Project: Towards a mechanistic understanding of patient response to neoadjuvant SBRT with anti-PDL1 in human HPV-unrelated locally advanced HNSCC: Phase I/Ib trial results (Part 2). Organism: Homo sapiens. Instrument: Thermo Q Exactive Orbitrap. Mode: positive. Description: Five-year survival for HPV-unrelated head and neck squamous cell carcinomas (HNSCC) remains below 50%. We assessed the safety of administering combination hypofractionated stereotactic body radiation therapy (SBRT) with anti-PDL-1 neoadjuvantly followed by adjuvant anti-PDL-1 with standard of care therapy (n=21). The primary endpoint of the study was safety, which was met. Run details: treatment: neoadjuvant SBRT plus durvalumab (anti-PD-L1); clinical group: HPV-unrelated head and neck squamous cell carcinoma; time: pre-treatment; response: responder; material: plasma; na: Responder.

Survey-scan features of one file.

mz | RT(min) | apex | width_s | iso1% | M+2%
237.020 | 3.81 | 5.1e5 | 13 | - | -
522.355 | 3.81 | 4.8e5 | 4 | - | -
195.020 | 3.81 | 4.8e5 | 9 | - | -
83.060 | 3.81 | 1.1e8 | 13 | 5 | -
111.020 | 3.81 | 9.9e7 | 10 | - | -
112.018 | 3.81 | 3.9e7 | 9 | - | -
139.988 | 3.81 | 3.5e7 | 8 | 3 | 38
131.533 | 3.81 | 2.4e7 | 6 | - | -
89.507 | 3.81 | 1.4e7 | 3 | - | -
84.081 | 3.81 | 1.2e7 | 13 | - | -
181.014 | 3.81 | 1.2e7 | 8 | 6 | 37
184.985 | 3.81 | 1.0e7 | 9 | - | -
207.017 | 3.81 | 7.2e6 | 5 | 8 | 36
90.507 | 3.81 | 6.0e6 | 5 | - | -
113.017 | 3.81 | 5.4e6 | 8 | - | -
223.988 | 3.81 | 5.3e6 | 7 | 3 | 3
186.981 | 3.81 | 3.6e6 | 13 | - | -
112.519 | 3.81 | 2.9e6 | 8 | - | -
226.012 | 3.81 | 2.5e6 | 8 | 7 | 42
91.504 | 3.81 | 2.4e6 | 4 | - | -
195.993 | 3.81 | 2.4e6 | 22 | - | -
132.035 | 3.81 | 2.3e6 | 6 | - | -
180.950 | 3.81 | 1.8e6 | 4 | - | -
227.010 | 3.81 | 1.8e6 | 13 | 10 | -
182.947 | 3.81 | 1.5e6 | 4 | 8 | 40
116.524 | 3.81 | 1.3e6 | 17 | - | -
178.991 | 3.81 | 1.2e6 | 15 | - | -
133.530 | 3.81 | 1.2e6 | 5 | - | -
759.573 | 3.81 | 1.1e6 | 4 | - | -
172.976 | 3.81 | 1.1e6 | 8 | - | -
150.996 | 3.81 | 1.0e6 | 21 | - | -
112.518 | 3.81 | 9.1e5 | 8 | - | -
165.983 | 3.81 | 7.9e5 | 16 | - | -
97.076 | 3.81 | 7.5e5 | 8 | - | -
192.022 | 3.81 | 5.4e5 | 16 | - | -
399.763 | 3.81 | 5.1e5 | 3 | 47 | -
400.764 | 3.81 | 4.9e5 | 3 | - | -
225.972 | 3.81 | 4.6e5 | 3 | - | -
140.986 | 3.82 | 1.4e7 | 11 | - | -
132.531 | 3.82 | 9.6e6 | 6 | - | -
